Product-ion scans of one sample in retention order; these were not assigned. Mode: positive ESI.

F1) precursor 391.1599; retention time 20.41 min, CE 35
211.169 (5%), 229.090 (100%)

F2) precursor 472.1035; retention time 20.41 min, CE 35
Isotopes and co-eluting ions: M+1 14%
217.155 (3%), 219.091 (36%), 220.121 (10%), 221.198 (14%), 251.090 (6%), 253.105 (6%), 340.843 (5%), 342.029 (14%), 343.033 (24%), 348.098 (100%), 349.136 (38%), 350.129 (67%), 380.121 (25%), 381.227 (21%), 382.112 (36%), 397.109 (3%), 414.048 (3%), 454.052 (7%)

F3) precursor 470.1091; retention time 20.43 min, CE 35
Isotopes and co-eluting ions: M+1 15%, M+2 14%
219.107 (19%), 251.077 (4%), 340.885 (14%), 348.118 (100%), 380.052 (26%), 451.970 (3%)

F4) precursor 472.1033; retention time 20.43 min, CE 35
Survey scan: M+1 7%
179.071 (3%), 217.240 (2%), 219.187 (28%), 220.112 (6%), 221.148 (13%), 251.102 (4%), 253.132 (5%), 342.315 (8%), 343.062 (19%), 348.141 (100%), 349.157 (17%), 350.087 (62%), 380.086 (22%), 381.278 (10%), 382.124 (35%), 453.816 (6%)

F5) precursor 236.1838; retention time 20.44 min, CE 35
86.106 (100%), 87.112 (54%), 151.061 (4%), 166.042 (52%), 221.173 (3%)

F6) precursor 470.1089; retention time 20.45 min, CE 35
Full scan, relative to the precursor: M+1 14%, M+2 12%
219.069 (16%), 250.979 (4%), 340.893 (10%), 348.079 (100%), 380.049 (21%)

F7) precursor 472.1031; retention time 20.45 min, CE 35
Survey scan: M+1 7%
179.095 (3%), 202.042 (2%), 219.073 (26%), 220.065 (5%), 221.209 (10%), 251.080 (4%), 253.038 (3%), 332.067 (3%), 341.124 (4%), 342.089 (9%), 343.001 (15%), 348.138 (100%), 349.145 (30%), 350.100 (65%), 380.070 (19%), 381.234 (15%), 382.193 (33%), 454.041 (4%)

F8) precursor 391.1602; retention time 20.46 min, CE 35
149.087 (7%), 211.129 (8%), 229.102 (100%)

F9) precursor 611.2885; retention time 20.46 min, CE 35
195.100 (13%), 196.107 (6%), 236.129 (7%), 365.291 (4%), 366.260 (11%), 368.189 (6%), 369.149 (10%), 397.255 (41%), 398.244 (92%), 399.233 (17%), 436.140 (7%), 437.170 (11%), 448.230 (42%), 449.221 (100%), 450.289 (20%), 578.261 (32%), 579.367 (10%), 593.259 (4%)

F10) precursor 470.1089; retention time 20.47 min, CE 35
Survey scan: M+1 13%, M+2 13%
219.155 (12%), 251.017 (3%), 340.952 (7%), 348.106 (100%), 380.088 (16%)

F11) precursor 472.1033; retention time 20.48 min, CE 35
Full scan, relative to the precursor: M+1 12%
179.051 (2%), 219.091 (18%), 220.029 (3%), 221.139 (9%), 251.049 (3%), 252.947 (3%), 332.269 (2%), 340.739 (2%), 341.974 (3%), 343.026 (11%), 348.069 (100%), 349.076 (15%), 350.060 (73%), 380.047 (11%), 381.238 (7%), 382.136 (21%), 453.934 (4%)

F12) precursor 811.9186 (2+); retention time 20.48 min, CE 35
666.254 (14%), 680.254 (46%), 681.074 (20%), 722.865 (13%), 723.588 (6%), 728.499 (5%), 736.780 (100%), 737.502 (40%), 788.535 (27%), 793.282 (5%), 794.053 (7%), 802.478 (6%), 1065.517 (4%), 1066.543 (7%), 1164.582 (7%), 1165.525 (19%), 1166.494 (5%), 1222.612 (8%)

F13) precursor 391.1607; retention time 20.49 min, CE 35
149.082 (7%), 211.119 (8%), 229.114 (100%), 278.882 (2%), 372.913 (3%)

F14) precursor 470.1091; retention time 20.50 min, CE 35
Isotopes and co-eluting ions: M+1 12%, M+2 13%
219.220 (7%), 340.889 (4%), 348.148 (100%), 380.129 (12%)

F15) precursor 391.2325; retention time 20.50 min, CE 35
149.092 (9%), 167.100 (2%), 211.114 (8%), 229.132 (100%), 278.980 (3%), 373.355 (3%)

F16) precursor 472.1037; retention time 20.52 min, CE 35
218.998 (14%), 220.043 (3%), 221.054 (5%), 252.993 (3%), 332.250 (3%), 342.174 (6%), 343.054 (6%), 348.138 (100%), 349.256 (22%), 350.140 (74%), 380.007 (13%), 381.064 (6%), 382.056 (19%), 453.058 (2%), 454.020 (4%)

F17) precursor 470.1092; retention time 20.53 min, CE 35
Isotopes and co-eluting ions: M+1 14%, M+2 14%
219.066 (7%), 251.013 (2%), 341.010 (4%), 348.103 (100%), 380.092 (12%)

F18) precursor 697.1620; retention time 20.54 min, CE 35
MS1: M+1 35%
287.091 (100%), 329.079 (3%), 449.072 (35%), 534.957 (12%)

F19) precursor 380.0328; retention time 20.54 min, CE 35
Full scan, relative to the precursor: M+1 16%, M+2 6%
251.064 (13%), 311.264 (10%), 311.963 (100%), 344.161 (4%), 362.248 (4%)

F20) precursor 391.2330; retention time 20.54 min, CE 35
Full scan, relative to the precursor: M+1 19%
149.090 (4%), 211.212 (6%), 229.077 (100%), 373.186 (3%)

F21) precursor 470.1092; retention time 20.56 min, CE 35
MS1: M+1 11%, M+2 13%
219.172 (7%), 251.087 (3%), 340.991 (4%), 348.132 (100%), 380.079 (20%)

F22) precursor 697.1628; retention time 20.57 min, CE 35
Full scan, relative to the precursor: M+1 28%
287.020 (100%), 329.124 (4%), 431.160 (3%), 449.089 (35%), 535.017 (13%), 679.231 (2%)

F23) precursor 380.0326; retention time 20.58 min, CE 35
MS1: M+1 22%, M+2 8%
251.098 (12%), 311.886 (100%), 344.283 (2%)

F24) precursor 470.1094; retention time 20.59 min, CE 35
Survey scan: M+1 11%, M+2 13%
219.156 (9%), 251.152 (6%), 340.986 (7%), 348.114 (100%), 380.067 (45%), 451.910 (5%)

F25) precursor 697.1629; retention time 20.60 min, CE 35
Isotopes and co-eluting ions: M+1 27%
287.087 (100%), 329.139 (4%), 431.178 (2%), 449.074 (33%), 534.932 (13%), 679.010 (2%)

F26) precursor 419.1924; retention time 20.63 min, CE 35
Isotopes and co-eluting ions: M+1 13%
225.188 (4%), 239.146 (4%), 257.088 (100%), 287.223 (5%), 290.133 (6%), 299.000 (29%), 337.381 (6%), 356.296 (3%), 359.250 (4%), 373.996 (7%), 375.128 (11%), 378.150 (27%), 382.200 (20%), 386.987 (6%), 391.225 (5%), 401.017 (31%), 402.398 (6%), 403.869 (6%)

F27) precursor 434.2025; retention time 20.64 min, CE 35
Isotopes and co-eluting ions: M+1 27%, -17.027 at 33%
133.109 (11%), 147.161 (7%), 150.020 (8%), 171.077 (11%), 189.120 (22%), 201.116 (22%), 207.099 (11%), 219.013 (17%), 241.117 (11%), 254.937 (67%), 257.979 (8%), 258.877 (62%), 277.025 (8%), 284.961 (98%), 295.009 (100%), 302.057 (10%), 415.067 (8%), 416.322 (15%)

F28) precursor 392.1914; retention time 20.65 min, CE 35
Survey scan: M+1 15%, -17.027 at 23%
195.138 (17%), 213.047 (100%)

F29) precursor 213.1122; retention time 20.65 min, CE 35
195.073 (100%)

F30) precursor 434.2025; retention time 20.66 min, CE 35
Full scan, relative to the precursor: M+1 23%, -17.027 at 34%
133.070 (17%), 150.170 (7%), 163.086 (7%), 171.164 (11%), 189.123 (30%), 201.086 (21%), 207.047 (9%), 219.072 (20%), 231.123 (6%), 240.954 (13%), 254.840 (60%), 258.137 (15%), 258.912 (61%), 276.935 (9%), 284.926 (87%), 294.882 (100%), 302.141 (7%), 416.363 (13%)

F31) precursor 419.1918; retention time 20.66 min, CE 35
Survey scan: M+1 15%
213.127 (4%), 257.171 (100%), 268.307 (2%), 295.213 (2%), 299.098 (20%), 313.197 (2%), 317.141 (4%), 357.165 (4%), 361.219 (4%), 371.153 (8%), 375.201 (4%), 391.371 (7%), 396.320 (3%), 399.127 (18%), 400.412 (4%), 401.087 (6%), 403.967 (2%), 409.175 (3%)

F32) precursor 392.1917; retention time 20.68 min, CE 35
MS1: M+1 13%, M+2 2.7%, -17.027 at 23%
195.065 (16%), 213.078 (100%)

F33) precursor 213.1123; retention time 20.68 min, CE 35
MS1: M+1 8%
195.086 (100%)

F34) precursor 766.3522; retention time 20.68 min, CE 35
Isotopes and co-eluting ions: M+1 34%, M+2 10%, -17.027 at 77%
325.309 (18%), 393.289 (37%), 428.103 (21%), 430.177 (16%), 442.926 (24%), 444.095 (24%), 529.811 (20%), 585.667 (24%), 603.846 (39%), 643.145 (42%), 668.069 (52%), 669.504 (25%), 715.969 (24%), 721.994 (23%), 730.223 (17%), 737.355 (17%), 748.020 (100%), 751.042 (15%)

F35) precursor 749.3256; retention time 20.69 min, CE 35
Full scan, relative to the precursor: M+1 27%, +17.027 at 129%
375.321 (15%), 427.097 (52%), 479.083 (16%), 481.228 (35%), 521.298 (33%), 538.228 (29%), 540.693 (24%), 556.845 (19%), 561.716 (25%), 579.281 (16%), 585.095 (21%), 586.967 (35%), 587.607 (30%), 614.165 (15%), 705.043 (21%), 730.185 (29%), 731.256 (100%), 737.179 (25%)

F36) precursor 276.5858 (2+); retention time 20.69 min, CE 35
174.912 (12%), 202.067 (16%), 205.049 (11%), 207.004 (16%), 211.000 (11%), 216.961 (100%), 217.977 (17%), 218.983 (19%), 233.289 (12%), 234.322 (15%), 235.014 (28%), 245.260 (31%), 246.193 (13%), 248.050 (15%), 249.185 (10%), 258.023 (43%), 259.215 (19%), 261.099 (37%)

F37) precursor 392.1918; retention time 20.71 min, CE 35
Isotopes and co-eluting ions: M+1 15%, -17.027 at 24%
195.154 (17%), 213.099 (100%)

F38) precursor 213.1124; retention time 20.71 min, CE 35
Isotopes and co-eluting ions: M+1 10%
195.076 (100%)

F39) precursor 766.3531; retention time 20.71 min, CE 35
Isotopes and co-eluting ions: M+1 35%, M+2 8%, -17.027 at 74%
366.255 (48%), 444.195 (62%), 455.506 (45%), 500.469 (61%), 536.274 (29%), 541.027 (28%), 557.108 (33%), 586.259 (29%), 604.276 (54%), 639.229 (54%), 643.092 (51%), 649.086 (30%), 677.167 (98%), 683.620 (40%), 718.984 (94%), 733.866 (40%), 747.173 (100%), 747.861 (45%)

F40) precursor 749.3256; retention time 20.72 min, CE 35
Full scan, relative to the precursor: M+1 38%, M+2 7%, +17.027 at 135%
359.347 (13%), 375.017 (15%), 395.352 (17%), 427.321 (14%), 455.717 (23%), 561.491 (29%), 563.218 (15%), 571.143 (15%), 573.394 (13%), 587.018 (42%), 609.885 (27%), 624.583 (12%), 642.920 (18%), 662.705 (21%), 709.322 (16%), 713.113 (13%), 716.743 (13%), 730.982 (100%)

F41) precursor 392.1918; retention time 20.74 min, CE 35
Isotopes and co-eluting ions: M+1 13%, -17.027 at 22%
195.105 (17%), 213.069 (100%)

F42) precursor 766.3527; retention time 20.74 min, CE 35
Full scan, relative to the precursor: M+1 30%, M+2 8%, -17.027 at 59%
341.009 (36%), 410.370 (55%), 443.123 (58%), 471.338 (40%), 528.248 (35%), 543.196 (37%), 560.162 (71%), 567.956 (36%), 583.410 (48%), 586.076 (53%), 604.320 (74%), 613.679 (83%), 645.208 (100%), 674.992 (58%), 676.187 (71%), 684.881 (56%), 730.531 (62%), 748.067 (55%)

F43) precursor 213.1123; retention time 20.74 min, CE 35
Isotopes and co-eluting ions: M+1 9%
195.155 (100%)

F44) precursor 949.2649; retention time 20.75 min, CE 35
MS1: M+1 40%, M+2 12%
287.235 (15%), 339.064 (38%), 410.070 (6%), 449.005 (38%), 531.120 (10%), 592.957 (6%), 610.961 (5%), 786.868 (100%), 806.235 (5%), 810.436 (13%), 890.704 (8%), 892.293 (6%), 898.353 (14%), 902.647 (6%), 912.239 (6%), 923.503 (6%), 929.381 (13%), 932.886 (5%)

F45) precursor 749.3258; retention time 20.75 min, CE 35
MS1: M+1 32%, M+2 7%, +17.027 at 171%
413.132 (17%), 424.413 (18%), 429.017 (20%), 488.402 (15%), 553.037 (38%), 555.229 (16%), 557.523 (17%), 561.587 (59%), 565.461 (25%), 570.931 (34%), 581.637 (16%), 590.589 (23%), 673.992 (17%), 695.394 (28%), 701.127 (17%), 712.673 (55%), 713.285 (21%), 731.033 (100%)

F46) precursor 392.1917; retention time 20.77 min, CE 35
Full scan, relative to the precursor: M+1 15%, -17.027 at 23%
195.081 (16%), 213.111 (100%)

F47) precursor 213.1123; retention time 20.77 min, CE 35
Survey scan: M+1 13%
195.106 (100%)

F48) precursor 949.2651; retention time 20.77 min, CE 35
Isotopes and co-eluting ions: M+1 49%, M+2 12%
287.026 (24%), 339.137 (24%), 449.103 (100%), 501.082 (13%), 554.451 (17%), 569.194 (13%), 610.989 (42%), 625.408 (14%), 640.145 (16%), 786.729 (89%), 787.550 (30%), 824.369 (20%), 855.899 (13%), 875.623 (18%), 898.697 (41%), 904.214 (19%), 927.624 (25%), 930.296 (13%)

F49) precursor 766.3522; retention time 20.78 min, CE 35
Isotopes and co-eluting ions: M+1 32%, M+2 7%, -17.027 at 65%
457.960 (36%), 488.459 (79%), 504.970 (27%), 507.229 (32%), 567.164 (36%), 603.973 (42%), 618.975 (32%), 620.161 (40%), 621.893 (28%), 627.399 (40%), 662.331 (40%), 679.292 (45%), 693.618 (31%), 707.732 (44%), 711.997 (28%), 743.174 (33%), 747.893 (100%), 748.524 (94%)

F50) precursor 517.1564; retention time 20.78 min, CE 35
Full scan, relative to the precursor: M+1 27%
289.295 (28%), 295.174 (41%), 306.191 (80%), 307.198 (58%), 308.265 (47%), 342.371 (26%), 354.375 (37%), 355.340 (33%), 384.962 (27%), 452.995 (35%), 457.357 (38%), 470.393 (29%), 473.258 (41%), 485.134 (36%), 498.730 (73%), 499.548 (45%), 500.904 (100%), 502.154 (39%)

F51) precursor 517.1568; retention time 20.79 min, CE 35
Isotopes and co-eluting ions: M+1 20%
278.941 (16%), 290.177 (16%), 291.334 (18%), 294.976 (32%), 307.131 (19%), 308.016 (36%), 309.192 (32%), 355.100 (55%), 369.034 (18%), 462.891 (18%), 471.072 (56%), 473.065 (47%), 480.836 (29%), 498.386 (58%), 499.187 (82%), 500.195 (23%), 501.062 (49%), 501.975 (100%)

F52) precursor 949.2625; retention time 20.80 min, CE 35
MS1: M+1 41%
287.101 (47%), 328.196 (37%), 329.058 (27%), 339.099 (75%), 431.396 (42%), 449.210 (68%), 611.280 (60%), 742.840 (31%), 768.296 (54%), 786.648 (39%), 787.276 (83%), 829.938 (27%), 862.935 (74%), 867.854 (48%), 876.778 (56%), 904.835 (28%), 929.047 (58%), 936.845 (100%)

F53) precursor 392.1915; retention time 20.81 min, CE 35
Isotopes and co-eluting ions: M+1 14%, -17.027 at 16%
195.198 (17%), 213.121 (100%)

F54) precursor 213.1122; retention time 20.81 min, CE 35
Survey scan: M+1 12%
195.113 (100%)

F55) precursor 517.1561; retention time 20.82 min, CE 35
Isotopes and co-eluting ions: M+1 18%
294.974 (47%), 307.088 (21%), 308.302 (66%), 309.222 (23%), 355.230 (29%), 375.197 (33%), 419.240 (22%), 424.797 (24%), 442.214 (18%), 453.052 (19%), 470.922 (100%), 473.250 (52%), 480.876 (39%), 498.232 (51%), 499.056 (76%), 500.997 (49%), 502.061 (81%), 507.993 (44%)

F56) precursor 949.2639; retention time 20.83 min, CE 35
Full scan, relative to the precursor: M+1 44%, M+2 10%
287.213 (22%), 395.140 (19%), 449.123 (47%), 455.430 (45%), 532.217 (17%), 553.344 (18%), 611.225 (35%), 693.791 (16%), 699.342 (26%), 753.387 (19%), 756.348 (17%), 786.229 (64%), 787.237 (100%), 808.648 (26%), 866.048 (20%), 909.777 (39%), 912.285 (19%), 931.192 (34%)

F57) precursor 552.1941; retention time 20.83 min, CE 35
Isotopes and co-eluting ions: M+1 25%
181.127 (8%), 209.094 (7%), 221.133 (6%), 237.117 (5%), 253.081 (3%), 269.061 (100%), 281.194 (2%), 293.028 (4%), 305.178 (6%), 310.954 (4%), 353.061 (6%), 359.134 (6%), 377.133 (9%), 463.012 (7%), 481.080 (10%), 499.007 (6%), 516.012 (4%), 516.738 (16%)

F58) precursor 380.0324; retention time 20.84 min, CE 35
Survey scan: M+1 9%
251.133 (6%), 311.322 (12%), 311.959 (100%)

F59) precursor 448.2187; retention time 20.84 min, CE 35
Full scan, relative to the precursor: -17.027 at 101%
129.081 (14%), 147.057 (12%), 164.114 (19%), 164.915 (10%), 224.942 (5%), 233.217 (4%), 242.974 (8%), 254.145 (12%), 255.011 (25%), 268.906 (11%), 272.043 (10%), 273.025 (60%), 285.041 (6%), 290.932 (4%), 301.973 (12%), 309.080 (100%), 430.357 (24%), 431.070 (22%)

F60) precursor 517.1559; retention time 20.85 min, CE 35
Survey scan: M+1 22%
294.906 (42%), 339.207 (25%), 341.129 (22%), 352.963 (19%), 355.156 (34%), 385.272 (21%), 388.086 (21%), 414.439 (33%), 450.132 (20%), 452.912 (46%), 471.221 (54%), 473.210 (54%), 475.941 (21%), 487.792 (23%), 498.155 (21%), 499.128 (86%), 501.049 (100%), 502.048 (97%)

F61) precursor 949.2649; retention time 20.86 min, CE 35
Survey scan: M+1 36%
296.183 (24%), 362.017 (20%), 377.250 (28%), 430.898 (50%), 449.408 (49%), 562.223 (25%), 592.363 (26%), 606.348 (25%), 610.907 (55%), 738.609 (89%), 755.599 (23%), 786.519 (27%), 845.985 (37%), 881.733 (30%), 930.095 (24%), 930.744 (20%), 931.643 (33%), 933.225 (100%)

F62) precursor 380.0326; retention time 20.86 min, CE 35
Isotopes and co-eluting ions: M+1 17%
251.108 (8%), 311.895 (100%), 344.169 (2%)

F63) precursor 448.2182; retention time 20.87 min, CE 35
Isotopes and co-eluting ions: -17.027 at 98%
144.149 (8%), 164.076 (20%), 165.073 (7%), 189.087 (8%), 194.957 (36%), 215.131 (11%), 236.119 (15%), 255.111 (30%), 268.970 (16%), 273.096 (24%), 302.044 (13%), 308.981 (100%), 316.184 (11%), 361.322 (8%), 418.166 (12%), 429.293 (15%), 430.227 (48%), 431.007 (7%)

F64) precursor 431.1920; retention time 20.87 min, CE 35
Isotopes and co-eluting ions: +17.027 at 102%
216.160 (15%), 269.058 (29%), 293.890 (21%), 311.057 (32%), 329.040 (16%), 341.102 (34%), 342.340 (14%), 343.136 (61%), 345.091 (31%), 357.918 (34%), 359.248 (24%), 385.376 (17%), 387.194 (37%), 395.159 (13%), 399.325 (23%), 413.190 (100%), 414.996 (74%), 416.068 (40%)

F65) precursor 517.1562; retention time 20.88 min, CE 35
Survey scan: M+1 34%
279.015 (21%), 295.092 (36%), 311.173 (25%), 354.305 (25%), 369.089 (25%), 387.997 (38%), 416.054 (37%), 419.501 (38%), 431.280 (25%), 453.018 (23%), 471.063 (71%), 472.960 (69%), 487.177 (23%), 498.102 (36%), 499.073 (96%), 500.545 (39%), 501.328 (22%), 502.116 (100%)

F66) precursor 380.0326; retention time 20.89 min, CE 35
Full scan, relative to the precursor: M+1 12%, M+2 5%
251.123 (7%), 311.934 (100%), 344.272 (3%), 362.204 (3%)

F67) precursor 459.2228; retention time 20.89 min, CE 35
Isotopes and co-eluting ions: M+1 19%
144.937 (4%), 155.185 (4%), 193.150 (63%), 195.137 (3%), 211.174 (100%), 212.915 (6%), 231.006 (30%), 248.998 (4%), 296.984 (2%), 306.270 (4%), 403.130 (4%), 413.233 (3%), 423.011 (3%), 441.027 (6%)

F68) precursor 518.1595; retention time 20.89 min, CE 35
189.094 (16%), 352.097 (32%), 355.112 (18%), 356.084 (39%), 367.151 (18%), 389.020 (44%), 412.221 (18%), 419.434 (61%), 428.091 (20%), 436.269 (26%), 442.327 (17%), 443.303 (32%), 471.561 (58%), 474.239 (21%), 499.225 (23%), 500.105 (100%), 501.966 (35%), 503.012 (77%)

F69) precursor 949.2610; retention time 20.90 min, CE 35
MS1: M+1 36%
343.196 (45%), 449.272 (62%), 487.111 (73%), 607.167 (30%), 643.363 (32%), 768.550 (70%), 787.644 (58%), 826.518 (30%), 830.667 (43%), 840.230 (28%), 877.381 (29%), 880.610 (58%), 881.880 (100%), 898.280 (63%), 907.072 (37%), 922.708 (85%), 930.249 (28%), 931.026 (88%)

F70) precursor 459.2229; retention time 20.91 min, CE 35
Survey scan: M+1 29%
137.096 (3%), 145.158 (3%), 155.168 (5%), 173.161 (2%), 193.124 (67%), 211.149 (100%), 212.949 (3%), 231.094 (32%), 249.041 (4%), 306.203 (6%), 307.208 (2%), 339.115 (3%), 403.174 (3%), 413.212 (3%), 415.127 (3%), 423.071 (9%), 435.154 (2%), 441.196 (12%)

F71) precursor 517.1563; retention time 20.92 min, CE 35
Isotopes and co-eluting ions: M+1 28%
313.271 (10%), 351.165 (12%), 353.041 (10%), 388.177 (23%), 411.172 (14%), 419.453 (100%), 421.016 (10%), 442.339 (13%), 450.189 (10%), 453.056 (11%), 471.185 (45%), 473.215 (72%), 476.227 (20%), 485.054 (17%), 498.220 (18%), 498.919 (63%), 500.884 (30%), 502.050 (37%)

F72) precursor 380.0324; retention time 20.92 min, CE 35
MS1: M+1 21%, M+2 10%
251.050 (9%), 311.905 (100%), 362.156 (2%)

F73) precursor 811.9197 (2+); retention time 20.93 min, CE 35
666.213 (14%), 667.000 (4%), 680.229 (50%), 681.036 (18%), 722.862 (14%), 723.612 (5%), 728.215 (6%), 736.799 (100%), 737.531 (43%), 788.603 (23%), 793.243 (4%), 794.076 (11%), 802.169 (11%), 1066.544 (9%), 1164.534 (7%), 1165.536 (18%), 1166.506 (6%), 1222.599 (10%)

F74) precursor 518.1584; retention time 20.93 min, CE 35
189.213 (25%), 351.087 (21%), 356.137 (20%), 363.388 (13%), 425.951 (26%), 432.096 (20%), 443.224 (19%), 473.130 (21%), 473.981 (31%), 476.452 (15%), 486.694 (16%), 498.901 (29%), 500.006 (100%), 502.194 (37%), 503.180 (43%), 504.167 (38%), 505.907 (15%), 509.024 (39%)

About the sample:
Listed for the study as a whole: Allium tuberosum, Allium fistulosum x Allium tuberosum, Allium fistulosum, blank sample
MS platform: LTQ-FT (Thermo Fisher Scientific)
Run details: tissue: leaf; cultivar: Nakamidori; organism: Allium fistulosum x Allium tuberosum
Project: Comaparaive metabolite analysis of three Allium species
